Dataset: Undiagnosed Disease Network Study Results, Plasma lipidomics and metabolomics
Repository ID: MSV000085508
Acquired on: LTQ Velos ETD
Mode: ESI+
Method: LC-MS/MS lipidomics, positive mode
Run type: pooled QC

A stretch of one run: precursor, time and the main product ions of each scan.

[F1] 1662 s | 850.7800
m/z|rel. int. [%]
549.6517|35
550.6103|100
551.5864|85
575.6368|13
576.6300|44
577.6156|52
578.5987|33
579.6031|31
603.6720|6
604.6473|24
605.6464|26
832.8699|7
833.8922|34

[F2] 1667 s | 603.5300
m/z|rel. int. [%]
149.1976|14
175.2094|6
189.2383|4
191.2404|4
247.2949|22
248.2759|5
263.3020|29
264.3003|22
265.3018|100
266.2902|23
302.3563|4
319.3069|43
320.3250|48
321.3279|28
322.3489|8
323.3640|4
337.3575|7
338.3433|7
339.3344|29
340.3342|18
510.5451|10
527.7084|4
528.5345|33
529.5564|21
545.6241|4
546.5851|33
547.5727|11
584.5720|10

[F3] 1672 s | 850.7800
m/z|rel. int. [%]
548.6447|2
549.5390|7
550.5405|15
551.5469|39
552.5452|68
553.5353|69
575.5172|25
576.5721|87
577.5507|100
578.5580|9
579.5330|13
604.5780|4
605.6122|5
815.8246|5
833.7940|16

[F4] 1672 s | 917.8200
m/z|rel. int. [%]
441.3452|1
493.4149|1
549.4899|1
573.5380|1
577.5573|1
578.5573|1
601.6180|1
605.5718|1
609.5521|1
613.4944|5
621.5339|1
625.5922|1
633.6351|2
634.6513|1
635.6066|4
636.6154|1
637.4973|1
645.6740|1
647.5593|6
649.5593|1
659.6215|1
661.4402|3
675.4602|1
787.5532|1
857.8437|2
899.9343|5
908.9984|1
917.8242|100

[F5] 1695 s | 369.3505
m/z|rel. int. [%]
95.1204|12
109.1131|14
147.1146|47
149.1636|34
161.1568|68
163.1788|17
165.1668|13
175.1455|45
177.1838|11
179.1835|16
189.1641|48
201.2047|13
203.1633|52
205.2004|24
215.1566|37
217.1955|24
219.2154|31
229.1965|34
233.2297|65
243.2356|100
247.2469|25
257.2008|61
259.2518|64
273.2424|42
285.2667|19
287.3116|61
299.2869|13
313.3750|23

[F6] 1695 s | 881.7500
m/z|rel. int. [%]
577.6285|7
578.6458|3
579.6825|6
580.6515|10
581.6450|6
599.6023|100
600.6159|4
603.6525|5
605.6447|3
606.6505|6
607.6689|4
625.6204|64
626.6407|4
863.9489|3

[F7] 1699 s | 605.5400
m/z|rel. int. [%]
266.3322|12
267.3226|2
319.3194|1
320.3567|2
321.3460|3
322.3396|3
323.3116|1
339.4076|3
340.3743|4
341.4018|2
512.6031|1
529.8414|1
530.6197|4
531.6190|1
548.6084|1
605.5461|100

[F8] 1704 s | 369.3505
m/z|rel. int. [%]
95.0938|14
109.0818|11
121.0871|11
135.0905|50
147.0974|38
149.1215|38
161.1147|65
163.1935|16
175.1730|39
189.1712|48
193.1977|10
201.1726|14
203.1799|47
205.2130|20
215.1758|31
217.1857|23
219.2069|35
229.1643|31
233.2046|68
243.2199|100
245.2629|17
257.2461|60
259.2699|50
273.2511|35
285.2538|18
287.2910|62
299.3548|12
313.3326|23

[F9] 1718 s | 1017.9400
m/z|rel. int. [%]
243.2284|3
287.2472|3
369.3877|100
493.5195|8
565.5454|7
647.6610|29
649.6578|60
661.6628|3
729.7614|5
737.7548|4

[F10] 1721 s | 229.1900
m/z|rel. int. [%]
81.1142|13
93.0833|6
95.0637|23
109.1163|10
119.0874|37
121.1499|31
123.1612|4
131.0542|4
133.0853|64
135.0618|51
145.0802|21
147.1176|100
159.1188|52
173.1320|88
187.1669|48
201.1810|58
211.1692|2

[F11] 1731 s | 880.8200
m/z|rel. int. [%]
552.6616|4
553.6396|3
577.6105|31
578.6125|87
579.6053|100
580.5769|86
581.5436|69
605.6046|29
606.6167|89
607.5971|80
862.8538|5
863.8417|20

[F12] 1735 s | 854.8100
m/z|rel. int. [%]
95.0855|5
97.1011|2
109.1010|4
123.1167|3
239.2371|7
240.2410|4
267.2688|2
551.5034|14
552.5073|50
553.5102|53
579.5350|21
580.5387|80
581.5413|100

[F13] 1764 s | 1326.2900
m/z|rel. int. [%]
673.6487|28
674.7113|11
675.8282|100
683.4233|17
743.8353|20
983.9577|27
1044.5616|47
1155.3636|63
1160.5300|58
1210.5518|9
1214.1276|16
1263.2988|8
1264.2124|39
1267.9786|10
1279.0096|22
1280.5007|32
1292.5109|9
1295.9729|47
1307.0585|19
1308.3179|67
1309.0525|34

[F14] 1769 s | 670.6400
m/z|rel. int. [%]
253.1359|4
283.3106|11
284.3277|10
303.2398|15
311.2671|9
313.2307|7
369.3695|9
397.3844|6
411.3852|6
421.3284|4
440.4664|4
473.4898|4
497.3869|5
523.6674|5
539.4048|4
555.5284|6
565.2700|4
569.6252|4
583.3221|10
599.3486|4
610.6940|11
611.8797|7
612.6309|5
634.7162|10
635.5024|8
652.6879|50
653.5165|30
670.6359|100

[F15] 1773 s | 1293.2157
m/z|rel. int. [%]
347.1075|19
709.6337|25
767.6604|20
798.0067|19
826.3165|24
857.9113|22
982.6616|34
983.8290|30
1040.5597|35
1041.7854|80
1043.0443|66
1059.8776|29
1082.9670|26
1090.3148|21
1111.2202|22
1112.4495|28
1120.1306|41
1124.1659|23
1128.9069|47
1130.1185|29
1146.6343|29
1232.5962|41
1234.0367|100
1248.2289|21
1251.0026|45
1263.1450|36
1276.3324|20
1277.1188|41

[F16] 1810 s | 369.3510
m/z|rel. int. [%]
109.1071|5
135.1101|18
147.1348|15
161.1603|20
163.1713|6
179.1638|7
189.2054|15
201.1654|5
203.1864|18
215.2214|11
217.1967|9
219.2333|9
229.2128|9
233.2150|17
243.2336|32
245.2255|6
247.2760|8
257.2391|19
259.2713|19
273.2823|14
281.0950|6
285.2804|6
287.2163|22
309.1213|10
313.3079|6
327.0937|9
351.1955|16
369.3493|100

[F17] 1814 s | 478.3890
m/z|rel. int. [%]
235.0471|6
263.2285|6
279.2498|7
323.1489|7
333.2949|6
347.3431|7
349.2829|7
361.2886|6
364.7345|7
365.3978|8
379.3086|7
390.2670|6
391.2311|21
393.0493|15
401.3618|7
415.3297|6
418.3022|26
419.2180|36
420.3316|16
421.3907|22
433.4108|10
434.3432|7
435.2922|10
436.2753|6
442.3700|8
443.3426|25
460.2287|100
461.3114|95

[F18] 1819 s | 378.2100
m/z|rel. int. [%]
97.1228|8
101.0780|6
111.1277|8
123.1140|9
157.1248|10
195.2298|13
220.0975|5
248.2425|10
264.1692|6
279.2075|5
287.1996|5
289.1877|6
290.2997|9
293.0965|15
306.1314|6
315.2641|7
317.2137|6
318.1937|30
319.2547|23
320.2458|8
332.0704|7
334.2711|9
336.3859|11
342.3106|7
343.1928|15
360.2540|100
361.2839|60
369.0353|9

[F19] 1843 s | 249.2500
m/z|rel. int. [%]
118.1116|27
132.1169|100
189.1708|2
203.1882|2
231.1003|11

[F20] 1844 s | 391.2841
m/z|rel. int. [%]
71.0588|19
99.0467|4
109.1396|3
113.0744|36
114.0943|16
123.1548|3
148.9962|100
149.9993|47
166.9938|21
168.0260|11
196.1039|3
261.0465|10
262.1584|12
279.1184|48
280.1220|85
329.2110|4
331.1953|4
332.1194|14
333.1445|8
334.0211|5
335.1680|5
351.2093|3
356.3278|3
357.1629|9
364.2892|4
373.4210|15
374.3132|41
375.2894|31

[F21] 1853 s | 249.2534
m/z|rel. int. [%]
118.1307|31
132.1245|100
207.1325|2
231.1646|11

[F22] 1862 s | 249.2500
m/z|rel. int. [%]
118.1096|28
132.1360|100
189.1312|2
203.1707|2
231.1262|10

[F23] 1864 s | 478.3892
m/z|rel. int. [%]
123.0832|11
305.1681|11
348.2718|8
365.2721|10
377.2685|7
389.3274|8
391.2894|13
393.2835|19
394.1591|7
404.2656|9
415.4642|7
417.4835|11
418.3740|29
419.2426|38
420.4532|25
421.3640|15
432.5072|7
433.3557|15
434.2607|7
435.3046|10
437.2815|11
442.1996|18
443.2658|36
459.4920|19
460.4049|88
461.2864|100
469.2880|9
470.0350|7

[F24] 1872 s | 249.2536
m/z|rel. int. [%]
118.1260|25
132.1343|100
189.0828|2
231.1498|11

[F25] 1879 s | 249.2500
m/z|rel. int. [%]
118.1137|27
132.1429|100
189.1826|3
203.2133|2
231.1696|11

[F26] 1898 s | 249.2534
m/z|rel. int. [%]
118.1336|30
132.1376|100
189.1147|3
231.1716|10

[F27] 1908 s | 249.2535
m/z|rel. int. [%]
118.1180|29
132.0936|100
189.0961|2
203.1308|3
231.1454|10

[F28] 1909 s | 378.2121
m/z|rel. int. [%]
97.0642|74
99.0435|54
123.0793|77
128.9153|42
141.0917|58
166.1599|45
185.9040|43
259.1405|47
271.9308|49
313.8371|48
317.1419|80
318.2170|53
319.1906|55
322.9348|49
360.2609|100
360.3354|57
362.8532|43

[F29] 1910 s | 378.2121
m/z|rel. int. [%]
99.0657|21
101.1157|13
109.1221|10
111.0890|9
113.1220|14
115.1436|13
123.0990|9
139.0888|11
141.1374|11
156.9669|22
191.1704|8
195.2023|16
248.2042|14
266.1916|8
289.2741|12
290.2764|10
293.1417|12
318.2117|43
319.1611|38
320.1298|27
332.3733|14
334.2223|16
335.2200|7
342.3429|12
343.2774|25
350.2099|10
360.3443|100
361.3028|66

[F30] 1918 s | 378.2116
m/z|rel. int. [%]
92.9290|39
95.0862|52
97.0650|68
99.0434|64
111.0478|34
123.0808|60
149.1335|44
236.1947|37
241.8239|45
281.8858|47
291.0816|41
294.6936|41
317.1453|93
319.1801|40
360.1149|60
360.2520|100

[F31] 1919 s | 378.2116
m/z|rel. int. [%]
99.0754|20
101.1319|8
111.1239|11
113.0847|8
115.1256|18
123.1338|8
131.1670|6
137.0649|8
142.1750|7
171.1611|7
195.0836|8
248.1595|15
249.2187|6
289.2271|8
290.2443|14
297.0477|7
301.2291|6
317.2667|12
318.2706|50
319.2577|33
320.2159|17
334.1667|7
336.2908|6
342.2005|15
343.2177|15
359.3645|12
360.2769|100
361.2626|47

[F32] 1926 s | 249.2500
m/z|rel. int. [%]
118.1421|29
132.1321|100
189.1549|2
207.0815|3
231.0952|10

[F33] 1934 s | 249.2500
m/z|rel. int. [%]
118.1193|29
132.1175|100
189.0805|3
203.2126|2
231.1541|11
249.2466|3

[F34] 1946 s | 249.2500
m/z|rel. int. [%]
118.0956|29
132.1215|100
189.1549|2
231.2199|11

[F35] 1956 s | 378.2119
m/z|rel. int. [%]
97.0645|75
98.9945|39
99.0439|100
109.1024|63
115.0757|72
118.0272|51
123.0803|66
138.0890|51
141.0905|77
161.1185|46
172.0682|48
221.1371|41
319.1715|59
327.7393|54
349.1414|61
360.1062|59
360.1881|72
360.2852|77

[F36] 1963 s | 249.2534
m/z|rel. int. [%]
118.1532|28
132.1366|100
189.1577|2
203.0966|2
231.1327|10

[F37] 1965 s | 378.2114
m/z|rel. int. [%]
99.0433|45
111.1417|37
123.0799|64
124.9333|39
129.1681|50
134.9434|32
151.0374|37
159.0614|47
318.2098|55
327.1059|42
360.1086|41
360.1735|44
360.2822|100

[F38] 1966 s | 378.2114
m/z|rel. int. [%]
97.0414|9
99.1373|17
111.1342|9
113.0651|6
115.1119|17
123.0849|8
138.9328|6
141.1615|9
157.1981|10
195.2040|10
220.2048|7
248.2274|14
265.7348|5
281.2620|6
290.3096|8
292.0976|6
293.0099|12
315.1075|9
318.2016|37
319.1758|14
320.1528|10
332.2972|9
334.2300|13
336.3736|8
342.3410|6
343.3115|10
360.2944|100
361.1658|58

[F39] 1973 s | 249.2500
m/z|rel. int. [%]
118.1243|29
132.1496|100
231.1383|12

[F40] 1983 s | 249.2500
m/z|rel. int. [%]
118.1543|30
132.1449|100
203.2330|2
207.1474|2
231.1685|11

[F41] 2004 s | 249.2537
m/z|rel. int. [%]
118.1277|28
132.0967|100
189.1480|2
203.2417|2
231.1345|10

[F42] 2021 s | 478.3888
m/z|rel. int. [%]
321.2975|3
347.3481|4
349.2021|5
363.2603|5
365.3340|5
379.3574|5
390.2908|4
391.2905|6
393.1309|5
405.3565|3
417.6890|13
418.3565|14
419.2656|14
420.2643|10
421.1878|12
423.2806|4
432.3219|3
433.3531|5
434.3055|5
435.3514|8
442.4217|6
443.3631|12
447.4502|3
459.5621|8
460.3996|40
461.2860|47
469.4318|4
478.3935|100

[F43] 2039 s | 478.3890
m/z|rel. int. [%]
251.1422|4
347.2808|5
348.2795|5
363.2617|6
365.3199|6
389.3676|4
391.3050|8
393.1532|10
397.2408|5
405.2402|4
415.4093|6
417.1055|10
418.1784|21
419.2491|23
420.2574|13
421.2801|19
432.4275|6
433.3660|7
434.3097|8
435.3409|9
437.2378|5
442.2517|7
443.2819|20
459.5090|12
460.4195|51
461.3951|54
469.5066|6
478.3819|100

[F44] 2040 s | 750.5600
m/z|rel. int. [%]
95.0857|44
102.1275|38
114.1179|35
161.8722|34
170.8485|34
283.2625|58
498.6932|34
501.7842|31
551.9122|39
628.4484|38
732.7668|100

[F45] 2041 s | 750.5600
m/z|rel. int. [%]
283.2696|12
444.3116|9
492.3176|9
494.4332|9
523.4827|9
579.4919|9
619.4125|11
620.4702|16
626.5780|9
650.3840|10
661.8207|9
662.6146|15
665.2301|31
666.0836|11
668.5331|9
687.3301|11
690.2878|83
691.2549|16
692.5060|42
704.3063|13
706.4124|10
707.9229|11
714.6171|17
715.5327|15
723.5316|9
732.0164|66
732.7631|100
733.6673|26

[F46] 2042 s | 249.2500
m/z|rel. int. [%]
118.1197|27
132.0922|100
231.1382|11
249.2523|6
